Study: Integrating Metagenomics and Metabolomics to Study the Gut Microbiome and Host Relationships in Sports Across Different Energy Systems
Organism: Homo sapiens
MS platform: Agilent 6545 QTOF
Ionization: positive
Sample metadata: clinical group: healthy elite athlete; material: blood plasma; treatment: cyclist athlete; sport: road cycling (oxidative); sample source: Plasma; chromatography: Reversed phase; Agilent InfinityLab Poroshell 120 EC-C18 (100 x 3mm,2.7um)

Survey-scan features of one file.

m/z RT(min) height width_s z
123.044 0.66 8.3e3 4 -
116.071 0.66 8.1e3 8 -
294.134 0.66 8.0e3 9 -
104.071 0.66 7.7e3 9 -
119.049 0.66 6.3e3 3 -
88.040 0.66 6.2e3 9 -
188.079 0.66 5.6e3 9 -
990.125 0.66 5.1e3 4 1
950.177 0.66 2.4e3 4 1
203.103 0.66 2.4e3 11 -
101.059 0.66 2.3e3 10 -
264.988 0.66 2.1e3 6 -
284.081 0.66 1.8e3 3 -
899.251 0.66 1.7e3 5 1
158.045 0.66 1.7e3 13 -
162.089 0.66 1.6e3 11 -
60.045 0.66 1.5e3 6 -
339.976 0.66 1.3e3 13 -
339.038 0.66 1.3e3 4 -
115.088 0.66 1.3e3 8 -
968.144 0.68 8.8e3 7 1
901.237 0.68 8.1e3 7 1
134.045 0.68 7.5e3 9 -
609.148 0.68 4.9e3 7 1
133.091 0.68 4.8e3 10 1
928.194 0.68 4.4e3 8 1
915.227 0.68 3.9e3 6 1
607.161 0.68 3.8e3 7 -
146.045 0.68 2.7e3 10 -
636.105 0.68 2.4e3 10 -
143.082 0.68 2.0e3 23 -
115.079 0.68 1.8e3 9 -
939.193 0.68 1.2e3 6 -
142.050 0.70 4.0e3 8 -
133.101 0.70 2.3e3 10 -
641.109 0.70 2.0e3 11 -
1005.084 0.70 1.9e3 6 1
111.055 0.70 1.3e3 11 -
236.096 0.70 1.3e3 11 -
712.991 0.70 1.3e3 5 -
136.931 0.70 1.2e3 19 -
187.071 0.71 8.9e3 8 -
983.103 0.71 5.0e3 9 -
349.017 0.71 2.7e3 15 -
129.066 0.71 2.6e3 10 -
872.184 0.71 2.4e3 7 -
662.059 0.71 2.0e3 7 -
351.013 0.71 1.8e3 10 -
289.061 0.71 1.4e3 26 -
271.050 0.71 1.2e3 11 -
98.984 0.73 5.6e3 19 -
189.087 0.73 4.1e3 15 -
258.030 0.73 2.3e3 14 -
231.056 0.73 1.8e3 10 -
760.035 0.73 1.4e3 12 -
981.110 0.73 1.2e3 7 -
235.092 0.75 7.3e3 14 -
97.076 0.75 2.5e3 16 -
99.092 0.75 2.0e3 16 -
647.021 0.75 1.5e3 25 -
984.108 0.76 4.1e3 14 1
350.018 0.76 1.3e3 15 -
692.018 0.78 4.1e3 30 -
691.013 0.78 3.1e3 17 -
157.006 0.78 2.4e3 29 -
284.080 0.78 2.4e3 4 -
174.008 0.78 2.3e3 17 -
111.092 0.78 2.1e3 9 -
300.023 0.78 2.0e3 17 -
318.060 0.78 1.9e3 21 -
171.021 0.78 1.7e3 15 -
788.987 0.78 1.4e3 9 1
114.971 0.78 1.3e3 12 -
133.008 0.80 8.1e3 4 -
114.997 0.80 7.5e3 4 -
113.034 0.80 7.4e3 3 -
224.128 0.80 5.7e3 18 1
112.100 0.80 5.7e3 28 -
181.072 0.80 5.6e3 4 -
110.035 0.80 5.5e3 3 -
145.050 0.80 5.1e3 7 -
142.086 0.80 4.7e3 4 -
243.006 0.80 4.5e3 33 1
130.050 0.80 4.1e3 7 -
158.118 0.80 4.0e3 3 -
130.086 0.80 3.8e3 3 -
157.072 0.80 3.7e3 3 -
151.024 0.80 3.4e3 3 -
229.998 0.80 2.5e3 17 -
111.007 0.80 2.4e3 5 -
344.014 0.80 2.3e3 5 -
150.058 0.80 2.2e3 5 -
98.096 0.80 1.7e3 5 -
199.016 0.80 1.5e3 14 -
342.015 0.80 1.4e3 19 -
96.044 0.80 1.4e3 12 -
114.935 0.80 1.3e3 9 -
70.065 0.80 1.3e3 7 -
241.155 0.81 6.0e3 9 -
113.963 0.81 3.2e3 14 -
161.099 0.81 2.2e3 10 -
142.992 0.81 1.8e3 7 -
307.114 0.81 1.6e3 5 -
262.128 0.81 1.4e3 6 -
103.054 0.83 8.6e3 3 -
109.064 0.83 8.4e3 4 -
107.049 0.83 8.2e3 4 -
527.083 0.83 8.1e3 4 1
137.059 0.83 6.7e3 5 -
114.075 0.83 6.7e3 18 -
819.173 0.83 4.3e3 4 -
108.081 0.83 4.1e3 4 -
105.044 0.83 3.1e3 4 -
107.071 0.83 1.4e3 4 -
109.076 0.83 1.3e3 4 -
115.979 0.83 1.3e3 22 -
90.903 0.85 1.8e3 12 -
113.107 0.85 1.7e3 21 -
171.088 0.85 1.4e3 4 -
154.050 0.90 7.5e3 5 1
110.060 0.91 3.0e3 4 -
257.113 0.91 2.2e3 5 -
135.056 0.91 1.2e3 8 -
276.145 0.93 4.1e3 5 -
302.052 0.93 1.5e3 23 -
477.104 0.95 5.9e3 5 1
86.097 0.95 1.9e3 8 -
769.191 0.95 1.5e3 7 -
317.118 0.95 1.5e3 4 -
148.039 0.95 1.4e3 5 -
448.151 0.95 1.4e3 5 -
822.106 0.95 1.3e3 6 1
144.102 0.96 2.5e3 9 -
158.962 0.96 1.4e3 21 -
286.129 0.96 1.2e3 7 -
139.050 0.96 1.2e3 6 -
693.023 0.98 1.8e3 25 -
159.065 0.99 4.1e3 6 -
124.050 0.99 2.5e3 6 -
247.108 0.99 2.3e3 21 -
85.028 0.99 2.3e3 7 -
183.052 1.01 1.8e3 10 -
124.076 1.01 1.3e3 10 -
262.165 1.03 6.0e3 6 -
117.935 1.03 1.7e3 14 -
102.948 1.03 1.6e3 10 -
127.050 1.03 1.4e3 5 -
166.072 1.04 3.2e3 7 -
102.065 1.04 1.4e3 13 -
97.008 1.09 1.6e3 23 -
75.945 1.13 2.4e3 14 -
148.040 1.14 1.4e3 5 -
132.088 1.16 6.7e3 19 -
151.062 1.18 7.0e3 7 -
110.035 1.18 4.3e3 5 -
167.056 1.18 3.7e3 5 1
93.984 1.21 2.0e3 24 -
137.046 1.21 2.0e3 7 -
199.108 1.21 1.2e3 5 -
163.086 1.23 1.4e3 6 -
247.126 1.24 1.8e3 7 -
121.073 1.24 1.5e3 23 -
96.938 1.24 1.4e3 6 -
181.097 1.26 1.5e3 10 -
276.145 1.26 1.2e3 8 -
106.943 1.28 3.1e3 21 -
88.932 1.31 8.3e3 26 -
185.103 1.31 1.8e3 16 -
367.150 1.31 1.6e3 6 -
122.054 1.31 1.6e3 13 -
120.045 1.32 4.4e3 6 -
209.093 1.32 3.8e3 6 -
170.914 1.32 1.9e3 28 -
240.102 1.32 1.7e3 8 -
279.102 1.32 1.2e3 7 -
146.060 1.34 8.3e3 6 1
136.076 1.34 6.5e3 6 -
174.056 1.34 2.8e3 6 -
88.951 1.34 1.4e3 26 -
118.097 1.34 1.4e3 17 -
112.051 1.36 6.5e3 6 -
192.066 1.36 1.9e3 7 -
119.089 1.36 1.5e3 19 -
102.066 1.36 1.2e3 8 -
102.046 1.37 8.2e3 4 -
121.105 1.37 6.7e3 4 -
79.055 1.37 3.1e3 8 -
149.060 1.37 2.9e3 6 -
104.071 1.37 2.5e3 9 -
117.058 1.37 2.2e3 7 -
105.070 1.39 5.4e3 6 1
121.065 1.39 4.3e3 7 -
511.089 1.39 2.5e3 6 -
385.085 1.39 1.6e3 4 -
101.039 1.39 1.5e3 5 -
104.086 1.39 1.2e3 5 -
137.046 1.44 1.8e3 7 -
288.122 1.46 1.3e3 9 -
222.113 1.47 1.8e3 6 -
311.124 1.47 1.6e3 8 -
